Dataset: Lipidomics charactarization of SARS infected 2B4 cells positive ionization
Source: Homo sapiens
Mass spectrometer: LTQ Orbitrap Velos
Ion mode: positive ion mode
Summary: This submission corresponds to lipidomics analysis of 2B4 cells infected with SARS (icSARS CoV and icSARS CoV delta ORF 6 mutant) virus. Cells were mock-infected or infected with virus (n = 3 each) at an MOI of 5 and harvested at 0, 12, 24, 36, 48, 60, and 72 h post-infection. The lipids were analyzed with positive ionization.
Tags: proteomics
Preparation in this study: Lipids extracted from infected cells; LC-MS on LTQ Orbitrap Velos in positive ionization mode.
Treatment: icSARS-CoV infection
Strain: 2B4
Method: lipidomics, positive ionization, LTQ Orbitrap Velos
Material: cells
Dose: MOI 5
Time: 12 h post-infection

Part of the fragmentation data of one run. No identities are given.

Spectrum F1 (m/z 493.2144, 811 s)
135.0137|15%;184.0500|13%;209.1049|18%;239.1180|6%;325.1540|20%;327.1682|9%;419.2142|9%;423.3085|5%;430.7014|16%;433.2220|4%;437.2302|9%;447.1425|6%;457.3643|12%;471.8161|100%;474.3146|7%;475.3044|41%;476.2144|37%;477.0982|19%;484.5340|7%

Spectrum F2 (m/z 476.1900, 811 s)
119.0022|6%;342.0249|6%;353.1401|40%;367.1591|36%;371.1718|100%;405.3281|7%;417.2518|5%;420.1767|22%;430.2549|10%;438.3061|6%;441.2881|10%;458.2409|28%;459.2184|53%;467.0842|4%

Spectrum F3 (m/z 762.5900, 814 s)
183.9951|100%;184.9774|27%;186.0011|9%;577.5321|56%;621.4960|4%;727.3809|5%;744.3931|7%;745.4639|12%

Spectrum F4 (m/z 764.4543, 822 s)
156.9695|21%;271.0151|46%;385.0430|12%;499.0745|6%;623.5005|7%;704.4800|13%;729.3702|100%;747.4764|26%

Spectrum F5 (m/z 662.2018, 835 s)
291.1640|8%;419.3089|17%;453.3893|6%;477.3702|10%;549.0761|33%;551.2017|4%;559.5247|5%;564.5063|8%;569.0828|5%;571.2379|4%;573.4657|7%;599.5142|7%;601.1100|100%;601.8929|26%;605.3671|7%;608.8412|5%;615.3187|6%;616.3126|5%;618.4197|7%;626.3452|11%;627.3683|22%;631.3997|14%;632.4172|6%;643.4470|22%;644.4278|68%;645.3763|46%;652.8437|28%;653.6016|18%

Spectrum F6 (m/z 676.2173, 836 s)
615.4144|9%;616.4012|31%;657.8397|6%;658.4864|18%;659.4378|100%

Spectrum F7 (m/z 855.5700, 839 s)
793.5865|5%;794.6207|37%;795.5580|100%;837.5930|75%;838.5353|79%;839.2126|4%

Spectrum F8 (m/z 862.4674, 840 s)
677.5931|8%;827.4615|100%;844.4151|7%;845.3809|11%

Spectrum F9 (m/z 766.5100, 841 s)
625.5750|10%;705.6404|6%;706.5378|70%;749.5210|100%

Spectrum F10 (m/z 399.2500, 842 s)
199.1161|29%;299.1736|100%;299.8859|11%

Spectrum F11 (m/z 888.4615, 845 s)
419.2024|8%;493.2525|100%;569.2775|9%;703.3712|42%;737.2823|30%;777.4196|72%;871.4527|12%

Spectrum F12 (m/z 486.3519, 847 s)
385.1943|29%;386.1883|9%;399.2179|100%;449.3187|8%;450.2931|7%;467.2837|5%;468.2859|11%;469.2889|11%

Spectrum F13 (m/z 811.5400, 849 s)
750.6095|17%;751.5521|78%;793.6017|71%;794.5408|100%

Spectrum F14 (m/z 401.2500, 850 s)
199.0484|10%;200.0501|7%;201.0667|8%;299.1747|27%;300.1559|58%;301.1209|100%;301.7383|5%

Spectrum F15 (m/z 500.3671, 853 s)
359.2359|100%;482.2547|25%;483.3117|25%

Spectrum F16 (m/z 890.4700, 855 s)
209.1015|5%;420.2545|10%;493.2358|39%;494.2504|77%;495.2711|64%;704.4230|19%;705.3918|65%;737.6423|7%;738.4442|17%;739.3339|36%;778.5215|22%;779.4494|100%;799.3423|5%;844.4781|4%;846.5294|6%;854.5298|8%;855.4768|28%;872.3599|19%;873.5217|50%

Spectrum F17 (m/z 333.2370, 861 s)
233.0993|13%;249.1448|4%;263.1425|100%;277.1702|11%;287.1230|5%;297.1849|4%;303.1971|20%;305.2434|4%;314.2554|9%;315.2087|52%

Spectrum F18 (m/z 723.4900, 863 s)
662.5498|5%;663.5118|38%;705.6799|11%;706.4946|100%

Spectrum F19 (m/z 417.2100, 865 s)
119.0409|100%;120.0268|72%;121.0339|20%;126.9945|8%;133.0014|5%;157.0113|6%;278.0473|6%;279.0795|8%;295.0639|6%;296.0706|19%;297.0717|26%;347.2167|18%;361.1263|8%;381.2167|4%;398.2504|4%;399.2197|27%

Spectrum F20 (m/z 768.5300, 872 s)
627.5695|11%;708.5165|9%;750.5991|46%;751.5112|100%

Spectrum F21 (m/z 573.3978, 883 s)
133.0204|18%;175.0334|6%;177.0557|19%;221.0787|11%;235.0990|14%;247.1541|6%;253.0671|5%;255.1122|16%;265.1040|10%;273.1758|5%;279.1148|6%;291.1921|100%;309.1366|8%;317.2173|11%;323.1315|10%;335.2111|43%;353.2620|4%;359.1796|9%;379.1966|12%;403.1859|6%;441.3930|5%;447.2513|93%;467.2916|9%;485.3410|32%;529.3514|36%;530.3863|51%;555.2963|14%

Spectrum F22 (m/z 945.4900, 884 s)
475.3306|4%;476.2636|6%;493.3753|23%;494.2577|15%;742.4255|15%;760.4638|18%;778.4252|10%;809.7014|8%;892.6232|6%;899.5198|6%;903.5627|4%;910.5911|18%;927.5155|21%;928.4972|100%

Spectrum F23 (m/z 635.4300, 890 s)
574.4594|5%;575.4343|27%;617.5175|46%;618.4106|100%

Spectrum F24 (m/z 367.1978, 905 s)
297.0791|100%;331.1917|64%;339.1851|6%;349.2662|20%;350.2345|4%

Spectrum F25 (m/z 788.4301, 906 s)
183.9886|16%;419.1843|8%;603.5314|10%;677.3510|32%;753.3627|100%

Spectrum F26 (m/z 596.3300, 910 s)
184.0096|100%

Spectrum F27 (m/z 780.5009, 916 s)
191.0424|4%;235.0567|18%;247.1819|6%;279.1028|8%;291.2103|24%;323.1333|5%;335.2189|13%;637.3680|6%;719.6053|7%;720.5322|53%;762.7269|8%;763.5258|100%;764.1994|4%

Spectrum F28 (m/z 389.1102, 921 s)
149.0301|10%;221.2316|8%;270.1735|5%;277.0523|4%;291.3066|6%;296.3157|4%;297.1714|44%;303.2338|4%;305.2466|5%;307.1601|4%;315.2017|16%;319.1514|8%;325.2359|7%;329.2146|5%;332.2472|10%;333.1065|53%;342.2383|8%;343.2061|21%;345.1649|7%;347.1580|6%;351.1690|32%;352.2445|23%;353.1747|64%;354.3463|5%;357.2386|7%;361.1046|14%;370.2889|16%;371.2041|100%;372.2818|23%

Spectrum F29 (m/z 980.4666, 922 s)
227.0511|15%;493.2259|100%;511.2230|24%;549.3789|5%;737.3262|9%;777.4122|87%;795.4406|56%;962.5186|9%;963.5513|13%

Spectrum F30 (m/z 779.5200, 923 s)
235.0951|12%;291.2096|14%;335.2250|8%;719.5197|100%;762.5363|73%;763.5266|23%

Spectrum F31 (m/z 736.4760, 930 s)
235.0600|17%;247.1384|5%;279.0525|8%;291.1790|25%;323.1224|5%;335.2290|13%;593.3115|7%;676.4645|24%;719.4800|100%

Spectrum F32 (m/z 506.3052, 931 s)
265.1436|9%;407.1381|5%;488.5086|14%;489.3144|100%;489.9491|4%

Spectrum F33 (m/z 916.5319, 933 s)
194.9799|5%;235.1349|6%;238.9800|10%;247.1261|11%;255.1400|5%;273.1815|4%;279.0773|5%;283.0323|50%;289.2027|7%;291.1701|46%;299.1246|8%;317.1989|9%;327.0445|18%;335.1790|25%;343.1499|5%;371.0818|7%;415.1905|6%;459.1785|5%;503.1993|5%;773.3613|10%;899.5225|100%

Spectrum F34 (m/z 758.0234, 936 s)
184.0285|64%;281.1521|6%;340.0055|100%;698.6050|5%;699.5127|6%;722.3882|5%;723.4507|5%;739.4918|7%;740.3989|22%;741.1766|13%

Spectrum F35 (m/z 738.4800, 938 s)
235.0552|12%;236.0712|9%;237.0790|5%;279.1025|5%;280.0983|5%;291.1941|12%;292.1955|14%;293.2134|8%;335.1812|7%;336.2147|7%;337.2233|4%;595.4161|7%;720.5262|9%;721.4965|100%

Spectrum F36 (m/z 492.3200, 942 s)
363.2459|6%;421.2896|20%;422.2747|18%;436.2623|9%;456.2520|6%;474.3241|16%;475.2872|100%;483.7571|15%

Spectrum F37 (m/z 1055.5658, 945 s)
361.2472|23%;413.2495|41%;502.2841|70%;554.2911|100%

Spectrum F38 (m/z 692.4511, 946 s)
191.0317|5%;235.0479|17%;236.0539|7%;279.0819|7%;280.0836|4%;291.1716|16%;292.1710|17%;335.2213|8%;336.2040|11%;549.2699|5%;550.2827|10%;675.4656|10%;676.4412|100%

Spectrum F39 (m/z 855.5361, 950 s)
292.1592|10%;296.1758|23%;310.1766|12%;340.2156|23%;354.2314|10%;384.2590|20%;427.3947|9%;428.2692|13%;440.3084|21%;471.3356|22%;472.2939|13%;484.3629|40%;515.3889|17%;516.3628|9%;528.3929|52%;544.4102|10%;559.3956|13%;560.3919|11%;572.4202|36%;588.3981|9%;616.4665|40%;632.4871|10%;660.4975|16%;676.4910|16%;704.5240|100%;707.4372|21%;720.5486|23%;721.4781|22%;735.4411|11%;748.5601|23%;749.5231|9%;764.5339|60%;792.5292|12%;795.5593|9%;837.5500|17%;838.5472|21%

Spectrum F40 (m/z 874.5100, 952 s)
196.9541|8%;235.0432|6%;240.9741|7%;247.1062|11%;255.1427|5%;279.0908|7%;283.1066|9%;284.0836|5%;285.0166|36%;289.3033|5%;291.1545|45%;292.1422|6%;293.1569|4%;299.2361|5%;317.1761|5%;329.0835|13%;335.2628|26%;343.2478|4%;373.1320|6%;461.2012|6%;689.6157|29%;731.4244|11%;839.4388|4%;856.4844|7%;857.5056|100%
